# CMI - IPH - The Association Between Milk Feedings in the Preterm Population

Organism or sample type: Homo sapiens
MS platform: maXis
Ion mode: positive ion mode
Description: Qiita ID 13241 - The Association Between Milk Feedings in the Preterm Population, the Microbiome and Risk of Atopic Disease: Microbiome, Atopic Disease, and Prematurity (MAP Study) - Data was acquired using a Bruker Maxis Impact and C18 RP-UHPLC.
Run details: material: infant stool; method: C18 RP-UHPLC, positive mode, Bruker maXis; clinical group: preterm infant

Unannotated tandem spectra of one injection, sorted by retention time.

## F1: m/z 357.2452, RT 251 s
#m/e,abundance
357.245,718
321.221,631
293.226,1287
276.201,242
275.216,1089
248.207,397
193.126,677
165.131,341
163.079,309
147.117,2499
133.103,1338
131.089,450
130.089,6333
129.104,938
119.087,239
109.066,281
107.088,267
105.072,543
105.035,450
85.086,598
84.083,10000
81.072,244

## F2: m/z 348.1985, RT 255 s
#m/e,abundance
348.200,1247
303.194,1639
302.192,10000
284.179,300
256.186,232
136.054,806
110.073,1760
105.036,263
95.061,216

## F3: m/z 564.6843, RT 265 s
#m/e,abundance
365.150,822
338.115,1334
337.110,2710
253.145,671
221.135,552
197.082,592
196.092,565
177.115,4641
174.077,565
157.018,710
155.103,920
146.095,894
133.088,8242
131.070,598
124.084,3499
117.096,684
111.075,1091
102.070,1998
89.062,10000
87.046,1519
80.056,2111
73.030,1183

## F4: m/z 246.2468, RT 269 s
#m/e,abundance
246.246,10000
228.235,2466
202.219,553
187.104,245
184.209,245
154.076,442
120.084,559
106.089,1296
102.093,925
93.071,248
88.078,877
71.087,251
70.067,756

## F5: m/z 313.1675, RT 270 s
#m/e,abundance
313.164,553
256.169,406
243.115,819
212.203,1006
210.110,421
193.125,1168
168.103,403
165.128,981
162.056,334
157.052,428
150.064,632
149.062,10000
147.119,1433
137.062,435
133.105,744
123.083,640
107.085,410
106.051,934
105.072,758
105.035,6309
95.088,575
85.030,4104

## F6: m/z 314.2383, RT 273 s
#m/e,abundance
314.238,2549
255.164,933
227.120,254
153.130,326
150.066,233
149.062,3340
147.119,360
144.104,1918
135.119,687
129.080,224
105.036,1768
86.033,309
85.030,10000

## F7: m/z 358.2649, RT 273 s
#m/e,abundance
358.266,10000
356.084,941
248.168,594
189.050,554
179.150,714
163.078,4536
156.149,560
155.145,4529
145.053,1641
144.104,2708
138.137,660
137.134,5151
130.052,1594
105.036,3262
96.092,754
95.087,6982
85.030,4429
84.047,1234
82.075,667
81.072,3589
79.056,607
67.056,1454

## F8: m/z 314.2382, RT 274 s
#m/e,abundance
314.237,1597
255.162,853
150.064,392
149.062,2439
144.104,1376
135.119,655
107.088,268
105.035,1842
97.066,219
85.030,10000

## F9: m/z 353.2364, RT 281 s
#m/e,abundance
353.237,10000
351.219,1062
351.182,555
257.109,513
209.078,562
149.065,488
147.120,836
145.103,464
123.083,635
109.102,623
105.069,476
100.077,543

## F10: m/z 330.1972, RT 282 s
#m/e,abundance
294.179,937
248.170,1804
222.152,734
193.124,1566
165.131,1884
161.132,615
151.114,610
151.079,620
150.065,615
149.062,10000
147.120,1879
133.103,2617
121.104,545
120.068,2429
119.087,808
109.068,883
105.070,739
105.035,4482
102.057,1359
95.087,789
81.072,957
74.062,789

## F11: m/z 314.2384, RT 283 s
#m/e,abundance
314.239,290
155.107,317
150.065,955
149.062,10000
147.119,438
144.104,331
109.103,510
107.085,324
106.038,590
105.036,5352
97.066,293
93.071,359
85.030,2421
77.040,276

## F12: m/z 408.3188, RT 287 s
#m/e,abundance
355.290,2194
354.285,8574
338.263,2625
337.258,10000
320.251,1382
319.248,5083
293.233,1481
227.182,2104
227.148,4775
225.168,1696
213.168,3767
211.151,1747
209.136,3767
199.151,4255
185.136,1702
183.120,1638
159.120,3301
157.103,1776
145.104,2095
119.088,2047
107.087,1604
100.078,2141

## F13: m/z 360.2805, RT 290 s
#m/e,abundance
360.280,6973
283.194,1138
204.124,431
181.163,743
164.079,627
163.150,831
163.078,4248
145.105,356
145.053,2236
144.105,1941
123.044,352
121.102,575
107.088,323
105.036,3179
103.041,515
97.106,320
95.085,391
86.034,343
85.030,10000

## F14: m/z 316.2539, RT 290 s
#m/e,abundance
316.253,2449
257.179,1265
155.145,742
149.062,764
144.104,1337
105.035,442
86.034,375
85.030,10000

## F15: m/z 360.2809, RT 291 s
#m/e,abundance
360.280,6782
301.207,754
283.193,961
199.173,552
181.163,1074
163.150,944
163.078,2499
157.018,861
145.109,682
145.051,1757
144.104,2546
106.038,760
105.035,5879
97.102,813
86.034,1353
85.030,10000

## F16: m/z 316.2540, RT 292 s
#m/e,abundance
316.253,1672
257.179,803
155.145,491
149.062,668
144.104,1192
105.036,444
95.088,249
86.034,322
85.030,10000

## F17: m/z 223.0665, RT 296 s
#m/e,abundance
210.016,1843
209.015,10000
207.035,5796
191.005,7651
169.037,1530
157.018,1036
151.027,1048
105.038,1554
73.048,1048

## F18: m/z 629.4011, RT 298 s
#m/e,abundance
576.369,302
575.372,707
558.355,336
557.357,990
417.341,695
400.338,766
399.331,3408
397.315,312
383.324,372
382.324,3521
381.322,10000
379.302,277
364.311,392
363.310,1179
271.209,312
255.217,464
253.197,356
213.166,543
199.151,282
159.120,279
141.020,1165
109.103,316

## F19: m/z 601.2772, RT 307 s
#m/e,abundance
365.143,200
303.137,532
301.147,268
300.148,2430
299.144,10000
286.133,337
285.127,1376
271.149,540
255.118,204
243.116,313

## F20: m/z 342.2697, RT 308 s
#m/e,abundance
342.271,2883
283.195,947
240.235,344
181.162,647
163.150,758
163.078,1484
144.104,1445
137.097,224
129.080,319
125.100,266
121.103,511
107.087,433
105.035,2917
97.065,260
86.035,534
85.030,10000

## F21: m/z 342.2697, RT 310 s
#m/e,abundance
342.270,2898
283.194,1239
241.239,293
240.236,1548
181.161,394
163.151,1130
163.078,390
144.104,1436
129.080,252
121.103,462
107.088,356
105.035,696
97.067,338
95.087,315
93.072,243
86.034,506
85.030,10000
81.071,216

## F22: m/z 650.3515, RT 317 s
#m/e,abundance
622.035,298
393.244,427
383.179,251
365.144,585
353.201,289
338.115,1427
337.110,6982
335.150,316
308.149,516
280.158,451
277.109,254
262.148,376
231.119,1208
230.117,10000
213.091,1245
197.082,257
181.084,301
171.034,269
137.061,313
133.064,433
123.045,352
70.066,498

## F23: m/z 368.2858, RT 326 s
#m/e,abundance
368.285,5283
309.209,262
207.177,380
190.170,213
189.165,1130
163.150,383
157.053,289
147.119,385
144.104,1803
133.103,573
129.081,204
123.119,375
121.103,209
119.087,410
109.103,669
107.086,393
95.086,621
93.072,213
91.055,249
86.033,357
85.030,10000
81.072,556

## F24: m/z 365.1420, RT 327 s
#m/e,abundance
365.141,591
207.177,241
189.166,1028
165.165,209
163.151,583
157.052,242
147.119,438
144.104,1577
133.103,761
123.118,292
119.089,294
109.103,638
105.071,316
95.086,579
93.072,346
85.030,10000
81.072,419

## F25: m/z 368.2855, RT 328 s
#m/e,abundance
368.285,4072
207.176,373
189.167,927
163.150,407
157.051,327
144.104,2214
133.103,513
129.080,218
123.119,497
121.103,239
119.088,425
109.104,576
107.087,216
103.041,246
95.088,673
93.071,276
91.056,250
86.033,457
85.030,10000
81.072,647

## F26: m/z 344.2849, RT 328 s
#m/e,abundance
344.285,4946
286.212,343
285.211,1775
193.125,231
183.177,964
163.077,528
147.121,286
144.104,1924
109.103,270
105.035,1151
95.087,233
86.034,415
85.030,10000

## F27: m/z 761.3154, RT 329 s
#m/e,abundance
477.186,261
476.180,1440
475.179,4878
301.151,293
300.147,1957
299.144,10000
241.137,235

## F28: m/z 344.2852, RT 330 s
#m/e,abundance
344.284,3042
285.210,1086
183.177,579
163.078,258
144.104,1312
105.035,301
95.087,201
86.034,379
85.030,10000

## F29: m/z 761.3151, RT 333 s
#m/e,abundance
477.183,258
476.182,1318
475.179,4702
301.151,240
300.147,1852
299.144,10000

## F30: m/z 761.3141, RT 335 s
#m/e,abundance
477.184,248
476.182,1194
475.178,4338
301.150,276
300.147,1781
299.144,10000
241.137,207

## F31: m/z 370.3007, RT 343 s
#m/e,abundance
370.300,4163
368.286,514
311.226,803
209.195,390
209.080,263
191.182,430
149.136,213
144.103,1394
121.102,306
112.992,233
109.102,417
107.088,334
97.065,243
95.087,319
93.074,256
86.032,213
85.030,10000

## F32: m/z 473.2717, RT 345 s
#m/e,abundance
455.259,632
398.188,464
285.104,528
224.084,464
219.053,449
209.080,449
193.123,553
181.086,454
175.116,622
163.078,558
157.018,449
155.081,568
149.062,898
137.060,884
123.082,662
123.045,844
121.085,1194
120.083,10000
117.075,469
116.073,3762
95.090,597
70.067,1116

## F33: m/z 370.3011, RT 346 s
#m/e,abundance
370.300,5107
311.226,1221
209.193,596
191.183,824
149.135,231
144.104,1813
135.119,629
121.103,599
109.104,213
107.087,217
97.067,255
95.087,361
93.071,258
86.034,511
85.030,10000

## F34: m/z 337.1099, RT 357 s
#m/e,abundance
337.110,10000
286.073,140
285.069,176
267.060,177
249.048,135
233.037,80
219.022,94
216.030,360
215.026,1506
198.019,338
197.015,1239
180.009,142
179.004,1061
164.991,86
161.996,145
160.993,914
150.066,525
149.061,1434
106.039,598
105.035,2869
95.051,132
77.041,79

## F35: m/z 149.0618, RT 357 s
#m/e,abundance
149.061,1486
106.039,580
105.035,10000
95.051,1271
81.035,285
77.040,2079

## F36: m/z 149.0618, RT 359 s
#m/e,abundance
149.062,1068
106.039,678
105.035,10000
95.051,1256
81.035,253
77.040,2435

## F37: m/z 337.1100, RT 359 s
#m/e,abundance
337.109,10000
285.070,188
267.055,279
219.020,134
216.029,536
215.026,2517
201.009,193
198.019,562
197.015,2015
184.008,183
181.002,228
180.008,472
179.004,1725
161.996,388
160.994,1625
151.066,122
150.065,1082
149.062,3237
106.038,1155
105.035,5811
95.052,173
77.040,204

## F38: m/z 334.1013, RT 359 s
#m/e,abundance
267.058,215
215.026,1335
197.015,1376
179.004,1106
160.993,1039
150.065,828
149.062,10000
106.038,416
105.035,5742

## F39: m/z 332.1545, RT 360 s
#m/e,abundance
215.026,1161
197.015,1081
179.004,903
160.993,750
150.065,736
149.062,10000
106.038,318
105.035,5308

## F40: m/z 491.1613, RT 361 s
#m/e,abundance
476.117,1376
475.113,4097
389.096,1342
372.090,424
371.086,2291
345.070,601
337.108,297
335.103,849
334.101,9658
286.071,310
285.070,1449
273.080,315
267.057,1010
249.046,491
215.026,1829
197.014,1471
179.004,985
160.993,1118
150.065,1228
149.062,10000
106.039,610
105.035,6567

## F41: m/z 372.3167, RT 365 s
#m/e,abundance
372.315,6152
314.243,213
313.242,1401
285.067,232
215.027,494
211.207,395
197.015,223
179.007,441
160.993,285
150.067,476
149.062,6123
145.105,267
144.104,1670
139.009,265
111.122,215
109.102,232
106.037,205
105.035,1409
95.087,379
86.034,352
85.030,10000

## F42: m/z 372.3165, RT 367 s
#m/e,abundance
372.316,3999
313.241,1013
311.952,206
215.025,358
211.210,256
197.016,254
150.065,306
149.062,3660
144.103,1133
139.009,308
105.035,1636
86.033,408
85.030,10000

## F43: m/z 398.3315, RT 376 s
#m/e,abundance
398.331,8218
339.254,1416
285.066,495
219.214,779
195.140,489
181.088,612
149.064,618
145.109,779
144.103,1565
139.010,643
135.118,736
121.107,513
86.035,823
85.030,10000

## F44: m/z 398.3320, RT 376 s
#m/e,abundance
398.332,5874
355.224,306
339.257,1219
267.056,516
237.226,524
237.112,373
219.213,373
215.029,552
171.033,401
157.049,302
157.018,306
149.060,520
145.104,453
144.104,1458
135.118,508
123.118,528
121.103,401
109.103,473
85.030,10000

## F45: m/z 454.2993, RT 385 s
#m/e,abundance
315.280,402
314.281,2664
313.278,10000
283.288,513
282.283,1768
275.158,351
239.243,362
239.133,234
216.064,223
209.079,271
181.084,267
173.022,397
165.055,210
163.078,210
155.011,585
123.117,225
123.044,546
109.103,257
98.986,223
95.089,238
85.103,245

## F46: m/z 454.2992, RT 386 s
#m/e,abundance
405.167,337
314.282,2407
313.278,10000
283.287,388
282.283,1752
247.090,337
237.120,358
211.098,341
175.028,490
157.020,439
149.062,635
137.097,341
123.083,362
123.045,1010
121.065,367
109.102,345
105.035,507
97.064,388

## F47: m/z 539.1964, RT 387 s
#m/e,abundance
539.195,10000
409.232,322
337.107,579
331.223,330
279.125,462
237.109,511
223.094,668
193.086,346
181.084,635
165.055,318
157.020,438
139.007,503
137.060,479
123.082,519
123.043,1464

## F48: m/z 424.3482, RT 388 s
#m/e,abundance
424.348,10000
293.139,375
245.227,413
239.132,276
175.151,270
161.134,683
157.021,362
149.014,311
144.104,2023
137.097,454
133.103,413
131.003,410
121.063,518
105.034,394
97.104,451
97.065,340
95.087,473
91.055,292
86.034,461
85.030,8501
81.072,448
69.071,416

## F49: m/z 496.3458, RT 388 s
#m/e,abundance
496.346,1575
478.334,489
313.276,543
258.113,231
185.078,662
184.075,10000
125.002,604
105.111,248
104.108,2301
86.098,587

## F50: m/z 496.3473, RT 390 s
#m/e,abundance
496.347,1138
478.336,359
313.277,425
258.114,232
185.079,643
184.076,10000
125.001,665
104.108,2367
86.098,517

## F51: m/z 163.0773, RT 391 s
#m/e,abundance
124.089,385
106.039,1342
105.035,10000
95.050,1130
77.042,1377

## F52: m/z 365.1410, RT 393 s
#m/e,abundance
365.140,10000
247.098,96
237.114,87
215.026,209
197.012,158
179.000,112
164.085,120
163.076,307
160.993,174
137.058,84
135.116,95
106.040,125
105.035,1161

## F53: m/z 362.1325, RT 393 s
#m/e,abundance
215.028,485
197.013,515
179.002,471
175.034,214
164.081,834
163.077,6934
160.993,226
133.024,249
105.035,10000

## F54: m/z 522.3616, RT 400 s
#m/e,abundance
522.362,1158
504.350,249
503.149,488
428.115,279
399.114,367
366.146,215
365.144,1283
362.134,277
339.294,1260
215.026,338
185.078,365
184.075,10000
164.082,243
163.077,1285
163.016,251
160.995,262
125.001,615
105.035,1353
104.108,1949
86.098,645

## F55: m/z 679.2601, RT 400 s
#m/e,abundance
373.235,226
367.147,435
366.143,2881
365.140,10000
355.219,628
341.164,224
339.149,296
339.112,204
338.213,322
338.113,1273
337.208,1854
337.167,329
337.109,5342
335.222,276
319.197,419
163.078,361

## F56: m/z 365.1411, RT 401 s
#m/e,abundance
365.140,10000
243.102,372
216.030,101
215.026,351
198.019,89
197.015,403
180.007,75
179.004,271
164.081,141
163.077,635
161.999,70
160.993,251
106.039,288
105.035,1783

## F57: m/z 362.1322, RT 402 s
#m/e,abundance
215.025,1027
197.015,885
179.004,815
164.080,565
163.077,7002
160.993,561
106.038,648
105.035,10000

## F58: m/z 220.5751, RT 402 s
#m/e,abundance
215.024,7695
202.019,1097
197.016,7847
184.010,1158
179.003,6904
165.995,1255
161.996,535
160.992,5449
114.952,535
106.037,740
105.035,10000
77.040,1940

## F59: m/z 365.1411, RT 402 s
#m/e,abundance
365.141,10000
244.108,58
243.102,482
216.028,82
215.025,499
198.018,56
197.013,296
180.007,66
179.004,435
164.081,126
163.077,484
160.993,289
107.041,53
106.038,291
105.035,1995
105.002,483
77.008,65
73.030,58

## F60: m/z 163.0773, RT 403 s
#m/e,abundance
106.039,422
105.035,10000
95.051,1051
77.040,2124

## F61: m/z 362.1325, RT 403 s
#m/e,abundance
243.102,324
215.025,1013
197.015,814
179.004,605
164.080,588
163.077,7026
160.993,475
106.038,671
105.035,10000
105.002,565

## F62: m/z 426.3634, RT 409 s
#m/e,abundance
426.363,10000
399.114,1190
367.286,751
355.220,1649
338.215,759
337.211,4370
319.199,1051
309.284,786
265.255,731
215.025,1768
197.014,2067
193.040,1169
179.001,898
165.092,793
163.076,1141
157.017,842
144.104,1322
135.120,738
123.080,668
123.044,1600
105.035,1879
85.031,6074

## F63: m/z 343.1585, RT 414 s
#m/e,abundance
341.269,1411
275.155,578
164.081,814
163.077,6577
106.038,576
105.035,10000
